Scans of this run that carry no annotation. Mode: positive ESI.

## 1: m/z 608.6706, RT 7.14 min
282.304	10
296.320	223
297.323	51
298.328	5
300.315	26
324.352	12
338.369	10
352.386	207
353.389	56
354.391	6
356.381	26
357.382	7
590.659	73
591.663	36
592.666	8
606.653	6
608.670	999

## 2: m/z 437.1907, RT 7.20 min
173.000	661
184.187	56
209.059	61
303.105	59
434.296	55
435.220	133
435.298	83
437.187	999

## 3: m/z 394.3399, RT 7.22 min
134.072	126
145.077	13
322.243	26
323.251	33
324.250	11
335.180	13
394.340	999

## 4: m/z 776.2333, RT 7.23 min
149.022	84
167.034	153
168.034	63
184.053	75
223.046	342
224.047	127
225.028	140
281.038	122
284.997	245
285.998	66
297.071	95
298.077	40
299.050	482
300.048	146
301.047	43
303.009	65
341.011	85
342.006	55
355.061	999
356.062	316
357.060	219
358.063	61
359.022	430
360.019	138
361.019	77
371.092	374
372.089	43
373.091	107
423.353	38
429.083	222
430.083	177
431.078	45
773.595	59
774.519	42
774.625	49
774.709	100

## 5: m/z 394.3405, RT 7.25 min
134.072	133
135.075	22
145.076	6
147.092	5
223.086	6
282.209	5
308.228	6
322.241	28
323.249	21
324.253	6
394.340	999

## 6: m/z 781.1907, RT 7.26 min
124.061	35
149.023	24
167.034	27
223.047	66
224.051	43
225.031	34
225.043	36
281.041	23
284.998	56
285.997	27
286.996	26
297.070	24
299.051	79
300.050	62
301.042	49
342.005	22
355.060	155
356.063	188
357.061	209
358.061	56
359.020	77
359.055	25
360.022	49
361.019	80
362.018	20
371.095	61
372.093	59
373.087	73
374.088	16
429.082	31
430.083	46
431.085	55
447.113	18
448.115	22
779.580	17
781.189	999

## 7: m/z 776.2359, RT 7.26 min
73.015	68
147.043	27
149.021	44
167.034	80
223.048	267
224.047	54
225.028	119
266.983	54
281.040	109
284.998	226
285.996	44
297.072	80
299.050	416
300.051	92
301.048	37
303.011	40
341.008	74
355.061	999
356.062	323
357.060	208
358.063	50
359.020	379
360.019	111
361.020	56
371.093	266
372.094	128
373.087	77
415.029	58
416.036	27
429.083	225
430.082	66
431.078	72
445.114	80
446.120	38
447.109	29
503.101	71

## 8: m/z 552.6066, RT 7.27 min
268.288	15
282.304	21
296.320	549
297.323	130
298.326	10
300.315	58
301.319	15
324.353	10
497.276	9
534.595	90
535.599	40
536.607	6
550.624	68
552.606	999

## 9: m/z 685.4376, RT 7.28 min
684.649	7
685.331	8
685.437	999

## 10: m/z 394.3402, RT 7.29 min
107.058	6
134.072	132
135.074	24
193.065	7
322.246	13
323.250	27
324.254	12
355.238	7
394.340	999

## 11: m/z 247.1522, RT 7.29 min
107.032	50
124.061	999
125.065	64
148.064	337
165.090	159

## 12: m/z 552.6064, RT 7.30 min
268.288	15
282.303	30
283.306	6
296.320	569
297.324	131
298.328	11
300.315	58
301.318	12
324.351	14
534.595	87
535.599	39
536.600	7
550.624	65
552.606	999

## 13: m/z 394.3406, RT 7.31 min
133.077	11
134.072	170
135.078	13
322.244	34
323.246	30
394.341	999

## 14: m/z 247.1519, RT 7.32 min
80.916	32
83.030	33
106.061	24
107.032	74
124.061	999
125.063	57
148.064	285
149.065	30
165.093	128
189.095	27

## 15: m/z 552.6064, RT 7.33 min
268.286	16
282.304	25
296.320	575
297.323	133
298.328	13
300.315	60
301.319	15
324.352	12
534.594	83
535.599	33
536.602	7
550.625	68
552.606	999

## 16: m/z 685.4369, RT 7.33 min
683.660	5
685.437	999

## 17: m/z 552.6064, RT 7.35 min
268.287	14
282.302	24
283.307	7
296.320	608
297.323	138
298.326	13
300.315	67
301.319	12
324.354	14
534.595	89
535.600	39
550.625	64
552.606	999

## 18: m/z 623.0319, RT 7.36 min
269.924	47
287.936	43
289.930	48
291.927	42
311.934	38
329.949	38
331.944	92
351.952	69
353.948	50
373.956	44
393.965	224
395.960	39
413.971	139
415.966	117
455.983	186
457.978	56
475.991	212
477.986	360
478.986	43
540.005	915
541.004	110
558.015	290
620.705	122
623.031	999

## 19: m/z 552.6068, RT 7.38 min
268.288	15
282.303	26
296.320	620
297.323	140
298.327	13
300.315	69
301.318	11
324.352	18
534.595	88
535.599	40
550.625	68
552.606	999

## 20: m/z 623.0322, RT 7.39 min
269.924	39
287.937	43
289.932	67
290.915	39
331.943	93
333.940	38
351.953	60
373.957	38
393.964	195
413.970	109
415.965	108
455.984	149
457.978	53
475.988	171
477.986	303
540.003	875
541.007	110
558.015	280
620.709	103
623.032	999

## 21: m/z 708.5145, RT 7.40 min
165.073	66
310.295	47
439.203	207
495.260	869
496.268	268
551.328	999
552.329	428
607.389	804
608.398	412
663.452	635
664.460	329
665.473	93
705.478	50
706.709	51

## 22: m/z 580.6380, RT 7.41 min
268.287	82
269.290	17
270.299	8
272.282	14
282.304	7
296.320	196
297.325	42
300.315	30
301.317	6
310.335	8
324.353	183
325.357	47
326.363	6
328.349	15
352.385	78
353.389	20
356.380	8
562.625	86
563.630	36
564.632	9
578.658	221
580.638	999

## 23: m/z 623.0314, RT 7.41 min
287.935	37
289.931	61
290.914	38
329.949	38
331.944	114
351.951	76
353.948	50
373.956	38
393.963	212
413.970	121
415.966	150
455.982	172
457.979	77
475.990	213
477.985	348
478.987	42
540.004	935
541.006	96
558.015	313
559.020	38
620.708	107
623.032	999

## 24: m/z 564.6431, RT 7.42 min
109.072	9
254.271	11
256.284	6
281.282	12
282.266	89
283.274	11
284.280	20
284.321	11
296.321	11
299.293	26
300.306	6
309.319	7
310.299	74
311.291	13
312.311	10
312.355	8
324.352	7
327.326	18
352.390	9
549.621	5
561.389	14
561.514	7
562.356	5
562.586	6
562.633	5
564.643	999

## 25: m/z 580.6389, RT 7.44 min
85.072	6
268.287	84
269.291	16
272.282	10
282.305	7
296.320	196
297.325	45
300.314	24
301.320	5
310.337	6
324.353	195
325.356	47
326.364	6
328.349	18
329.348	6
352.386	79
353.389	26
356.377	7
562.627	80
563.629	33
564.631	10
578.659	227
580.638	999

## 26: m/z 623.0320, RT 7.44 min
287.936	39
289.932	62
291.926	36
331.944	95
351.952	68
353.946	38
393.963	178
413.971	107
415.967	116
455.984	154
457.976	52
475.990	179
477.986	297
540.004	808
541.007	95
558.014	275
620.708	100
623.031	999

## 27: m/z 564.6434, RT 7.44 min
135.090	5
267.250	5
281.281	21
282.269	77
283.268	28
284.282	20
284.315	6
296.320	10
299.295	24
300.299	9
309.320	7
310.302	95
311.294	19
312.318	6
312.350	10
327.325	10
328.332	6
548.605	7
561.403	13
562.338	6
562.630	8
564.643	999

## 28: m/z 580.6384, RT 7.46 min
254.269	5
268.286	68
269.291	22
272.284	9
282.302	10
296.320	200
297.323	44
298.326	8
300.315	24
301.320	7
310.338	11
324.353	204
325.356	37
326.360	7
328.348	17
329.350	9
352.385	60
353.389	22
356.378	8
562.629	84
563.632	30
564.629	10
578.658	224
580.638	999

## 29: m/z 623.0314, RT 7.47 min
289.931	58
291.927	43
329.949	44
331.945	114
351.952	86
353.948	53
373.957	45
393.964	223
395.961	39
413.970	129
415.966	117
455.982	185
457.979	51
475.990	203
477.987	374
540.003	958
541.007	111
558.015	266
620.708	159
623.031	999

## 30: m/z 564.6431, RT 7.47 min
254.273	5
255.277	5
256.287	7
281.281	12
282.268	98
283.273	28
284.285	6
284.318	6
284.805	5
296.320	9
299.294	33
309.313	16
310.301	117
311.299	17
312.312	11
312.352	10
313.309	5
327.328	17
328.331	8
561.320	8
562.122	5
562.452	6
562.595	7
562.631	6
564.644	999

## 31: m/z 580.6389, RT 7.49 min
268.287	83
269.291	17
272.281	9
282.304	7
296.319	189
297.326	42
298.327	6
300.315	23
301.319	7
310.334	10
324.353	198
325.355	43
326.362	6
328.347	26
338.372	5
352.386	74
353.389	23
354.393	6
356.379	11
562.627	74
563.636	30
564.635	6
578.658	217
580.638	999

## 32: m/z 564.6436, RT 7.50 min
254.270	11
265.244	5
281.283	20
282.267	94
282.307	10
283.274	17
284.284	22
284.319	7
284.802	6
299.291	30
309.318	19
310.299	83
311.296	16
312.313	12
327.330	16
352.384	6
477.210	5
561.357	7
561.457	8
562.412	8
562.494	6
562.620	9
564.644	999

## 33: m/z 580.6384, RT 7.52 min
268.287	73
269.293	16
272.282	7
282.301	6
296.320	200
297.323	45
298.329	5
300.314	20
301.318	6
310.337	7
324.353	199
325.356	43
326.363	7
328.347	21
338.368	5
352.385	76
353.390	23
356.382	11
562.627	77
563.632	35
564.635	8
578.658	231
580.639	999

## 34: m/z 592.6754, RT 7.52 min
284.317	6
340.386	8
592.675	999

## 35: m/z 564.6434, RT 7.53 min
158.939	6
207.084	5
251.116	6
254.269	11
256.285	9
281.281	18
282.268	86
283.269	22
284.283	18
284.319	9
299.294	34
309.316	18
310.300	75
310.336	15
311.286	16
312.316	16
312.364	6
327.330	15
548.601	9
561.387	7
562.399	5
562.452	6
562.582	11
562.631	10
564.643	999

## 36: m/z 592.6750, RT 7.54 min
284.318	7
340.385	9
592.675	999

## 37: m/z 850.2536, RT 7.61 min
149.023	38
167.035	55
223.047	185
225.041	60
239.080	49
266.987	36
281.040	102
282.034	35
284.997	207
285.999	59
286.998	34
297.070	77
298.072	51
299.050	400
300.049	88
301.050	45
341.010	76
355.062	999
356.062	346
357.061	143
358.057	31
359.020	311
360.018	130
361.018	57
371.093	363
372.095	105
373.088	96
374.076	29
415.031	59
429.086	247
430.083	117
431.086	44
445.113	117
446.115	67
447.112	41
503.111	30

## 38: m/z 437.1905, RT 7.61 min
100.084	52
223.076	67
435.224	91
435.267	73
437.188	999

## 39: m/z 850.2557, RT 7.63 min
149.023	45
167.036	94
223.047	179
224.048	23
225.029	70
226.029	25
239.079	32
266.984	47
281.040	48
284.997	208
285.998	34
286.994	34
297.071	94
299.050	359
300.052	71
301.049	50
303.009	37
341.010	74
355.062	999
356.062	325
357.059	226
358.059	32
359.019	353
360.023	121
361.022	56
371.093	345
372.094	97
373.086	86
374.078	22
415.030	26
429.083	193
430.083	85
431.084	58
445.116	114
446.112	37
447.119	30

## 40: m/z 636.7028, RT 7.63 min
282.303	14
283.251	26
293.162	16
296.320	37
300.312	14
324.354	135
325.357	38
328.348	23
352.387	174
353.387	47
354.328	19
356.379	15
618.698	55
619.694	35
633.289	18
633.412	18
633.587	19
634.144	17
634.435	17
634.467	21
634.690	43
635.142	20
636.703	999

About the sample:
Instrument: impact HD
Study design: Extracts of Trachymyrmex septentrionalis fungus gardens were collected on sampling trips in New Jersey (2017) and North Carolina (2019) and profiled by LC-MS/MS. The design is observational, comparing sampling region and garden chamber, with blanks, QC and standards included.
Run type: blank
Dataset: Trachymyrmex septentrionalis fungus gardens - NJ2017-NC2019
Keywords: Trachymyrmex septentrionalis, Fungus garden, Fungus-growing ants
